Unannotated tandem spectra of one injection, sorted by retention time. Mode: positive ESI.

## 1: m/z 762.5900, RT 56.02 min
intense (above 50% of base peak): [183.999]
moderate (15-50%): [184.992; 577.540]
faint (below 15%): [186.015; 378.234; 621.657]

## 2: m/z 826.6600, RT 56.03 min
intense (above 50% of base peak): [184.004; 627.574; 685.629]
faint (below 15%): [184.871; 504.384; 641.645; 683.648; 684.656; 725.634; 767.646; 768.650; 770.508; 783.658; 808.745]

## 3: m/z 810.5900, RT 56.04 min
intense (above 50% of base peak): [184.021; 751.578]
moderate (15-50%): [420.333; 421.324; 627.571; 630.659; 648.660; 669.656; 750.603]
faint (below 15%): [389.297; 390.307; 422.328; 625.554; 792.674]

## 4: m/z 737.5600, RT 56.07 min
intense (above 50% of base peak): [183.998; 591.587; 613.550; 702.601; 719.506]
moderate (15-50%): [185.001; 186.022; 263.176; 379.285; 601.601; 639.670; 720.678]
faint (below 15%): [664.514; 681.629]

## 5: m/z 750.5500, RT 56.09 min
intense (above 50% of base peak): [184.072]
moderate (15-50%): [185.076]
faint (below 15%): [119.954; 186.076; 200.126; 361.271; 385.029; 387.283; 406.240]

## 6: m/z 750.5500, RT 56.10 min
intense (above 50% of base peak): [364.237; 390.259]
moderate (15-50%): [184.014; 361.240; 387.268; 392.267; 609.552; 732.551]
faint (below 15%): [185.015; 186.004; 359.240; 365.210; 626.598; 707.527]

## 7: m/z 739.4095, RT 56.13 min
intense (above 50% of base peak): [365.357]
moderate (15-50%): [339.899; 347.327; 603.573; 722.399]
faint (below 15%): [265.293; 303.218; 378.224; 379.362; 457.297; 475.333; 598.599; 683.631; 721.582]

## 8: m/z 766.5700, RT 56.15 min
intense (above 50% of base peak): [184.012; 625.543]
moderate (15-50%): [707.536]
faint (below 15%): [264.241; 378.272; 389.289; 406.308; 480.343; 495.523; 526.312; 586.669; 723.517; 748.518; 749.554]

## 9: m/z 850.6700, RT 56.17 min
intense (above 50% of base peak): [709.634]
moderate (15-50%): [183.988; 651.549; 790.607; 791.650]
faint (below 15%): [551.504; 577.566; 579.594; 749.588; 782.673; 792.602; 815.605; 832.612; 833.647]

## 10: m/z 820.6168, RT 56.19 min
intense (above 50% of base peak): [184.005]
moderate (15-50%): [549.509; 761.556]
faint (below 15%): [184.904; 434.342; 460.337; 463.222; 521.526; 547.575; 635.606; 679.615; 760.544; 802.698; 803.672]

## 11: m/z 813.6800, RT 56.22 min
intense (above 50% of base peak): [184.021]
moderate (15-50%): [628.589; 753.602; 754.628; 795.671]
faint (below 15%): [185.005; 606.571; 627.542; 629.585; 651.707; 672.723; 726.540; 752.763; 755.619]

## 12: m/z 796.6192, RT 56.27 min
intense (above 50% of base peak): [184.005; 655.584; 737.556]
moderate (15-50%): [616.638; 634.648]
faint (below 15%): [184.925; 392.271; 405.326; 523.456; 613.537; 618.663; 736.640; 753.548; 778.628]

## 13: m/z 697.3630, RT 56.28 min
intense (above 50% of base peak): [323.297; 680.171]
moderate (15-50%): [305.269; 339.982; 641.503]
faint (below 15%): [311.278; 551.608; 573.527; 585.542; 599.627; 638.651; 640.550; 678.759; 680.994]

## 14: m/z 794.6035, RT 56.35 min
intense (above 50% of base peak): [184.009; 653.577]
moderate (15-50%): [735.548]
faint (below 15%): [184.889; 406.317; 434.351; 521.580; 523.579; 526.358; 614.635; 654.305; 670.641; 776.642; 794.606]

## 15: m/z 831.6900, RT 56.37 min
intense (above 50% of base peak): [184.027]
moderate (15-50%): [669.693; 813.700]
faint (below 15%): [185.023; 668.661; 705.527; 745.611; 771.565; 772.560; 773.558; 787.656; 788.617; 789.660; 814.723]

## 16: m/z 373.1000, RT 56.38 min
intense (above 50% of base peak): [287.005]
moderate (15-50%): [91.057; 285.008; 286.009; 357.066]
faint (below 15%): [93.054; 129.091; 149.044; 193.032; 268.994; 270.974; 283.047; 301.057; 316.321]

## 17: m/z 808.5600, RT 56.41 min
intense (above 50% of base peak): [420.330]
moderate (15-50%): [184.040; 389.313; 749.561; 790.661]
faint (below 15%): [392.310; 417.356; 446.391; 537.521; 625.547; 628.651; 646.742; 667.641; 764.632]

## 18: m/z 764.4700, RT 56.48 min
intense (above 50% of base peak): [184.012; 408.416]
moderate (15-50%): [185.023; 322.004; 390.399; 407.452; 623.547; 640.656; 747.309]
faint (below 15%): [186.009; 323.033; 378.293; 389.430; 579.541]

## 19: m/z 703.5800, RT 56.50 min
intense (above 50% of base peak): [184.005]
moderate (15-50%): [364.226; 365.227; 685.592]
faint (below 15%): [184.904; 339.238; 340.257; 605.525]

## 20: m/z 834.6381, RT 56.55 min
intense (above 50% of base peak): [474.358]
faint (below 15%): [184.020; 361.242; 420.295; 475.065; 484.255; 649.628; 693.632; 747.496; 775.574; 816.694]

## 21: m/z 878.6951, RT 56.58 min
intense (above 50% of base peak): [183.998]
faint (below 15%): [185.024; 579.624; 592.472; 605.653; 695.744; 737.667; 742.468; 747.755; 761.617; 796.689; 819.741; 860.719; 861.694]

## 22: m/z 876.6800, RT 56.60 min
intense (above 50% of base peak): [184.011]
faint (below 15%): [526.336; 566.443; 577.562; 590.507; 603.598; 605.651; 691.667; 693.659; 735.748; 740.614; 817.617; 858.624; 859.731]

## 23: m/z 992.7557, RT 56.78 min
intense (above 50% of base peak): [668.644]
moderate (15-50%): [830.621; 856.566; 975.827]
faint (below 15%): [627.640; 635.669; 650.716; 663.646; 669.313; 719.625; 851.611; 857.681; 907.711; 974.903]

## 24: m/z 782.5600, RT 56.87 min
intense (above 50% of base peak): [723.526]
moderate (15-50%): [184.019; 599.532; 641.622]
faint (below 15%): [391.309; 392.287; 393.366; 420.330; 602.622; 627.558; 722.812; 738.565; 739.568; 764.641]

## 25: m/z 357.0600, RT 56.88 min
intense (above 50% of base peak): [268.985]
moderate (15-50%): [266.982; 268.001]
faint (below 15%): [270.045; 270.968; 285.042; 286.143; 286.992; 301.228; 338.230; 339.221; 340.942]

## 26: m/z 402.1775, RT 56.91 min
intense (above 50% of base peak): [283.238; 385.190]
moderate (15-50%): [270.247; 383.654; 384.428]
faint (below 15%): [295.119; 307.175; 312.274; 342.167; 346.185; 367.260; 369.090; 386.915; 393.998]

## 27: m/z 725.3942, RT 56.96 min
intense (above 50% of base peak): [351.338; 364.238; 365.252]
moderate (15-50%): [333.336; 339.977; 361.245; 362.291; 666.521; 669.535; 707.670; 708.418]
faint (below 15%): [601.584; 682.516; 706.761]

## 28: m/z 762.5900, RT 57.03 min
intense (above 50% of base peak): [184.011]
moderate (15-50%): [184.998; 577.553]
faint (below 15%): [186.018; 378.262; 620.769; 621.622; 744.549]

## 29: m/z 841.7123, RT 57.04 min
intense (above 50% of base peak): [184.013]
moderate (15-50%): [823.730]
faint (below 15%): [184.812; 339.976; 655.700; 656.616; 700.740; 717.685; 718.703; 781.621; 782.690; 783.683]

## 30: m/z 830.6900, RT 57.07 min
intense (above 50% of base peak): [184.041]
moderate (15-50%): [185.018; 812.767]
faint (below 15%): [186.014; 446.341; 631.691; 645.590; 647.548; 668.701; 689.661; 771.596; 787.609; 788.675; 812.103]

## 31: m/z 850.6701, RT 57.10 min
intense (above 50% of base peak): [850.672]
moderate (15-50%): [184.073]
faint (below 15%): [484.320]

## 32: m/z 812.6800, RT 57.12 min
intense (above 50% of base peak): [184.073; 264.267; 265.271]
moderate (15-50%): [252.267; 253.271; 266.273; 632.623]
faint (below 15%): [185.077; 207.997; 254.275; 282.278; 283.281; 631.619; 634.638]

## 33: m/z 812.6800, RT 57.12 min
intense (above 50% of base peak): [631.696; 632.669]
moderate (15-50%): [630.710; 649.682; 650.670]
faint (below 15%): [184.040; 264.249; 265.261; 619.688; 620.671; 627.602; 633.679; 634.666; 648.681]

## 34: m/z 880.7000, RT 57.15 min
intense (above 50% of base peak): [184.024]
moderate (15-50%): [184.998]
faint (below 15%): [185.985; 579.615; 593.595; 594.621; 607.602; 621.551; 697.758; 739.768; 793.469; 821.689; 862.574; 863.616]

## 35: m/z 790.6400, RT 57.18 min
intense (above 50% of base peak): [183.975; 605.548]
faint (below 15%): [184.941; 185.967; 350.365; 606.464; 649.514; 731.500; 747.510; 771.719; 772.604; 773.499]

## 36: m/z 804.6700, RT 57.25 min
intense (above 50% of base peak): [183.999]
moderate (15-50%): [184.995; 605.564; 680.649]
faint (below 15%): [186.014; 385.270; 420.292; 619.664; 621.500; 663.623; 745.498; 761.532; 786.642; 804.667]

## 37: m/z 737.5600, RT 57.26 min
intense (above 50% of base peak): [184.060; 263.202; 591.622; 613.620; 617.636; 639.586; 702.474; 719.580]
moderate (15-50%): [185.000; 185.988; 601.538; 663.509; 681.541; 720.594]

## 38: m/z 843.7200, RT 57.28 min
intense (above 50% of base peak): [184.026]
moderate (15-50%): [185.027; 825.753]
faint (below 15%): [186.017; 459.259; 505.240; 658.527; 681.736; 689.685; 783.619; 784.568; 785.576; 824.789; 826.679]

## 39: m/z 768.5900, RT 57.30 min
intense (above 50% of base peak): [627.543]
moderate (15-50%): [184.011; 709.543]
faint (below 15%): [341.279; 495.449; 523.490; 628.379; 725.557; 750.504]

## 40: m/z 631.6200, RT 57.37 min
intense (above 50% of base peak): [264.252; 613.642]
moderate (15-50%): [265.240; 612.655]
faint (below 15%): [266.232; 282.253; 283.253; 292.264; 366.389; 384.381; 385.375; 408.385; 600.646; 601.666]

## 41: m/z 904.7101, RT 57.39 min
intense (above 50% of base peak): [183.989]
faint (below 15%): [185.070; 592.591; 605.565; 721.764; 763.675; 768.644; 782.548; 819.616; 822.661; 845.688; 869.782; 886.740; 887.656]

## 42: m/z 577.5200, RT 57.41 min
intense (above 50% of base peak): [239.218; 265.229]
moderate (15-50%): [247.222; 321.259; 503.607; 559.520; 568.996]
faint (below 15%): [135.047; 149.091; 151.145; 237.219; 313.268; 341.388; 521.497]

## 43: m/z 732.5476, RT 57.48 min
intense (above 50% of base peak): [184.037]
moderate (15-50%): [364.268; 392.308; 420.333]
faint (below 15%): [184.978; 313.253; 341.307; 369.329; 393.298; 394.346; 496.394; 591.585; 714.586; 715.480]

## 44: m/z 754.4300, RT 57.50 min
intense (above 50% of base peak): [380.386]
moderate (15-50%): [339.988; 362.369; 379.381; 392.310; 736.755; 737.447]
faint (below 15%): [361.370; 363.265; 393.302; 613.587; 695.507; 711.549; 735.738]

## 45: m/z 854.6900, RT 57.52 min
intense (above 50% of base peak): [184.004]
moderate (15-50%): [713.666]
faint (below 15%): [185.011; 186.023; 567.549; 592.522; 655.573; 712.689; 794.619; 795.638; 836.701; 837.557]

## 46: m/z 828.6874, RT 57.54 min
intense (above 50% of base peak): [687.643]
moderate (15-50%): [184.037; 810.721]
faint (below 15%): [629.559; 648.633; 688.382]

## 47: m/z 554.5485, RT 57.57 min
intense (above 50% of base peak): [270.243; 311.274]
moderate (15-50%): [283.233; 298.269]
faint (below 15%): [244.216; 271.249; 299.223; 312.218; 372.335; 536.519; 537.414]

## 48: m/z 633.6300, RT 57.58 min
intense (above 50% of base peak): [266.284; 267.287; 615.624]
faint (below 15%): [95.085; 97.101; 109.101; 264.267; 265.271; 284.294; 285.297; 366.372; 367.375; 614.621; 633.637]

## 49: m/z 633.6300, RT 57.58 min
intense (above 50% of base peak): [615.671]
moderate (15-50%): [266.274; 614.719]
faint (below 15%): [264.239; 265.267; 267.272; 284.274; 285.264; 366.362; 367.403; 616.641]

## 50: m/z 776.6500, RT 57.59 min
intense (above 50% of base peak): [184.023]
moderate (15-50%): [392.271]
faint (below 15%): [185.004; 186.006; 385.242; 387.250; 390.256; 538.513; 577.515; 591.544; 635.598; 652.598; 733.553; 758.572]

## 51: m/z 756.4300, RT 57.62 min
intense (above 50% of base peak): [380.353; 697.564; 739.432]
moderate (15-50%): [183.996; 341.974; 362.367; 379.333; 381.353; 382.332; 390.229; 738.431]
faint (below 15%): [363.442; 364.307; 392.221]

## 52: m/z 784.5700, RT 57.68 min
intense (above 50% of base peak): [183.993; 392.285]
moderate (15-50%): [390.261; 393.323; 446.343; 448.312; 724.548; 725.538; 766.621]
faint (below 15%): [395.351; 420.322; 600.534; 601.609; 643.605]

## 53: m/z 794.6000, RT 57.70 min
intense (above 50% of base peak): [184.036; 614.681; 653.622]
moderate (15-50%): [264.250; 632.708; 735.576]
faint (below 15%): [521.527; 523.503; 526.348; 549.523; 616.671; 670.636; 751.622; 776.568]

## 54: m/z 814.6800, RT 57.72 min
intense (above 50% of base peak): [184.003; 629.590]
moderate (15-50%): [673.633; 796.723]
faint (below 15%): [184.989; 628.607; 631.622; 633.696; 634.703; 652.716; 691.646; 755.562; 771.511; 797.647]

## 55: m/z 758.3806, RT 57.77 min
intense (above 50% of base peak): [184.029; 392.285; 420.300; 758.373]
moderate (15-50%): [364.251; 367.299; 740.641]
faint (below 15%): [339.274; 390.300; 395.396; 446.296; 617.623; 698.588; 699.609]

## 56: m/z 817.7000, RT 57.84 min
intense (above 50% of base peak): [184.019]
moderate (15-50%): [185.016; 798.742; 799.726]
faint (below 15%): [186.005; 757.535; 758.570]

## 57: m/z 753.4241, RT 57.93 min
intense (above 50% of base peak): [379.360]
moderate (15-50%): [339.950; 361.340; 736.389]
faint (below 15%): [265.323; 277.306; 291.244; 305.298; 380.320; 392.332; 734.557]

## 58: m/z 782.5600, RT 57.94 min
intense (above 50% of base peak): [723.515]
moderate (15-50%): [184.020; 599.499]
faint (below 15%): [391.379; 392.260; 393.262; 420.310; 602.588; 620.628; 627.635; 641.626; 724.605; 739.576; 764.610]

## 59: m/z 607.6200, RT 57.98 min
intense (above 50% of base peak): [589.658]
moderate (15-50%): [266.279; 267.268; 551.361; 588.679]
faint (below 15%): [265.291; 284.266; 285.289; 340.356; 341.361; 495.327; 590.690; 607.621]

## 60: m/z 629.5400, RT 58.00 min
intense (above 50% of base peak): [341.282]
moderate (15-50%): [342.287; 343.294; 345.259]
faint (below 15%): [163.086; 264.224; 267.229; 270.192; 271.220; 289.219; 555.530; 573.539; 611.712; 612.575]

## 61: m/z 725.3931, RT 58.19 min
intense (above 50% of base peak): [351.307; 364.237; 365.249; 666.519; 708.394]
moderate (15-50%): [333.313; 339.975; 361.230; 362.262; 707.581]
faint (below 15%): [601.571; 627.588; 669.562; 682.494]

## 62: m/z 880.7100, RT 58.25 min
intense (above 50% of base peak): [184.005]
moderate (15-50%): [739.718]
faint (below 15%): [184.986; 286.978; 579.660; 592.552; 621.626; 697.595; 737.804; 738.830; 793.531; 821.677; 862.745; 863.609]

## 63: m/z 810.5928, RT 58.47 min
intense (above 50% of base peak): [630.616]
moderate (15-50%): [183.987; 648.634; 751.523]
faint (below 15%): [420.307; 448.323; 535.462; 537.483; 618.597; 625.530; 632.607; 669.640; 750.551; 792.651]

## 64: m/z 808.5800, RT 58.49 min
intense (above 50% of base peak): [184.007; 749.506]
moderate (15-50%): [420.322; 448.375; 667.621]
faint (below 15%): [361.309; 392.262; 535.454; 537.516; 549.543; 625.545; 628.636; 750.593; 790.647]

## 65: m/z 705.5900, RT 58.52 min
intense (above 50% of base peak): [183.999]
moderate (15-50%): [579.365]
faint (below 15%): [184.992; 185.976; 392.267; 393.270; 435.380; 453.215; 564.583; 580.345; 649.563; 687.599]

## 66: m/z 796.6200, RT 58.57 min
intense (above 50% of base peak): [183.993; 655.593; 737.578]
moderate (15-50%): [523.479; 615.677; 616.645]
faint (below 15%): [264.218; 265.226; 459.242; 537.506; 551.507; 633.684; 634.655; 779.573]

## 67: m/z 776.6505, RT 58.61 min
intense (above 50% of base peak): [184.005]
moderate (15-50%): [392.276]
faint (below 15%): [184.972; 385.248; 387.277; 390.254; 577.543; 591.571; 635.614; 652.654; 733.488; 758.546; 759.385; 776.645]

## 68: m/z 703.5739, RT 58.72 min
intense (above 50% of base peak): [183.999]
moderate (15-50%): [685.596]
faint (below 15%): [339.339; 340.282; 364.238; 365.260; 497.323; 498.373; 605.528]

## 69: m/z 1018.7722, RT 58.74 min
intense (above 50% of base peak): [933.651; 1000.741]
moderate (15-50%): [358.430; 434.201; 629.605; 655.571; 676.732; 746.387; 882.490; 955.618; 975.072; 981.384; 1001.543]
faint (below 15%): [984.203]

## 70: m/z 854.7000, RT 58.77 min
intense (above 50% of base peak): [713.670]
moderate (15-50%): [183.994]
faint (below 15%): [184.993; 655.606; 671.717; 711.686; 712.685; 794.603; 795.598; 796.677; 836.658; 837.568]

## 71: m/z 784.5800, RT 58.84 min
intense (above 50% of base peak): [183.991]
moderate (15-50%): [392.235; 724.514; 725.521]
faint (below 15%): [184.955; 390.248; 393.306; 446.341; 448.420; 599.517; 600.502; 601.573; 643.616; 766.581]

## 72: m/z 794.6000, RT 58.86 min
intense (above 50% of base peak): [183.996; 653.552]
moderate (15-50%): [264.195; 523.477; 614.608; 735.535]
faint (below 15%): [521.465; 549.508; 551.517; 616.633; 632.657; 751.532; 776.574; 777.592]

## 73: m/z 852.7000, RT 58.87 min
intense (above 50% of base peak): [184.073]
faint (below 15%): [95.085; 109.101; 119.085; 124.999; 133.101; 203.179; 425.397; 711.626]

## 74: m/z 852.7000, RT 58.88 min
intense (above 50% of base peak): [711.650]
faint (below 15%): [184.022; 425.405; 653.575; 712.417; 792.742; 793.624; 794.705]

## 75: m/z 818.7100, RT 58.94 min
intense (above 50% of base peak): [184.017]
moderate (15-50%): [185.017; 633.589; 800.721]
faint (below 15%): [186.022; 463.237; 547.485; 677.642; 694.665; 703.407; 759.594; 760.555; 799.862; 801.628]

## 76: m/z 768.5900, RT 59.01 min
intense (above 50% of base peak): [627.559]
moderate (15-50%): [184.027; 709.554]
faint (below 15%): [341.266; 376.400; 394.414; 495.448; 523.485; 585.542; 628.389; 725.540; 750.774; 751.534; 768.593]

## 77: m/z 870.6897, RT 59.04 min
intense (above 50% of base peak): [184.015]
faint (below 15%): [185.203; 685.712; 708.787; 755.624; 769.543; 770.608; 785.713; 790.478; 807.563; 811.597; 852.619; 853.650; 870.683]

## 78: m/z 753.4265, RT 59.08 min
intense (above 50% of base peak): [379.352]
moderate (15-50%): [339.949; 361.319; 392.284; 393.282; 735.816; 736.478]
faint (below 15%): [362.266; 364.228; 365.252; 390.297; 612.584; 709.516; 734.711]

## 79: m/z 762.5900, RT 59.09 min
intense (above 50% of base peak): [184.023]
moderate (15-50%): [185.017]
faint (below 15%): [186.011; 378.289; 577.560; 621.604; 744.532; 762.588]

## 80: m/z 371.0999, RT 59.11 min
intense (above 50% of base peak): [285.008]
moderate (15-50%): [355.068]
faint (below 15%): [91.057; 111.043; 129.054; 149.044; 151.042; 167.055; 266.997; 268.978; 281.050; 299.060; 301.057; 339.034]

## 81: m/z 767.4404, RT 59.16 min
intense (above 50% of base peak): [393.402]
moderate (15-50%): [184.057; 340.002; 375.400; 626.586; 750.502]
faint (below 15%): [185.048; 526.478; 625.677; 642.777; 707.566; 708.556; 711.640; 749.881]

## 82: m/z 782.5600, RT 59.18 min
intense (above 50% of base peak): [723.516]
moderate (15-50%): [183.996; 599.538]
faint (below 15%): [392.264; 420.340; 509.465; 523.462; 537.550; 602.610; 627.544; 641.604; 657.666; 658.739; 722.675]

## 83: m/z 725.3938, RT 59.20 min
intense (above 50% of base peak): [351.338; 364.248; 365.246; 666.492; 708.367]
moderate (15-50%): [333.326; 339.969; 361.265; 362.265; 707.630]
faint (below 15%): [601.609; 627.640; 669.580; 682.629]

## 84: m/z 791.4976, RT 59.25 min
intense (above 50% of base peak): [435.448; 606.592]
moderate (15-50%): [184.026; 417.444; 774.493]
faint (below 15%): [185.009; 321.937; 605.609; 649.650; 650.549; 731.506; 732.545; 747.525; 773.763]

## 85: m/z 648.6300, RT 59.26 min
intense (above 50% of base peak): [264.268]
moderate (15-50%): [252.268; 282.278]
faint (below 15%): [95.085; 109.101; 121.101; 135.116; 630.616]

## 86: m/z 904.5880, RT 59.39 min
intense (above 50% of base peak): [183.999; 904.579]
moderate (15-50%): [768.655; 845.750; 887.711]
faint (below 15%): [592.431; 605.600; 721.739; 763.718; 782.674; 784.615; 819.655; 844.713; 886.703]

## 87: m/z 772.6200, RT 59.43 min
intense (above 50% of base peak): [183.999]
moderate (15-50%): [631.594]
faint (below 15%): [184.985; 195.024; 378.309; 392.303; 434.291; 460.315; 504.348; 713.546; 729.505; 730.641; 754.520; 755.638]

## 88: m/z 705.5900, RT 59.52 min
intense (above 50% of base peak): [184.012]
moderate (15-50%): [579.391]
faint (below 15%): [185.004; 185.998; 392.302; 393.353; 453.196; 564.559; 687.605]

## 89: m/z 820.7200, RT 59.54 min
intense (above 50% of base peak): [184.031]
moderate (15-50%): [185.003; 549.524]
faint (below 15%): [186.023; 186.965; 463.209; 521.557; 547.509; 635.625; 679.694; 761.594; 801.809; 802.743; 803.713]

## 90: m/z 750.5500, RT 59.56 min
intense (above 50% of base peak): [364.234; 390.255]
moderate (15-50%): [361.261; 387.271; 392.257; 732.554]
faint (below 15%): [183.993; 266.323; 359.280; 365.256; 386.283; 609.505; 626.630; 707.565]

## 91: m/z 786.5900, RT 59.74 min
intense (above 50% of base peak): [184.005; 392.276]
moderate (15-50%): [395.327; 420.277; 448.327; 768.622]
faint (below 15%): [294.257; 339.249; 364.193; 367.278; 390.257; 423.359; 474.373; 645.602]

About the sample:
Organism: Homo sapiens
Mass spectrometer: LTQ Orbitrap Velos
Preparation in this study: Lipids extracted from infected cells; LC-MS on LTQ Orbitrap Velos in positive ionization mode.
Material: cells
Time: 12 h post-infection
Treatment: mock infection
Strain: 2B4
Dose: MOI 5
Method: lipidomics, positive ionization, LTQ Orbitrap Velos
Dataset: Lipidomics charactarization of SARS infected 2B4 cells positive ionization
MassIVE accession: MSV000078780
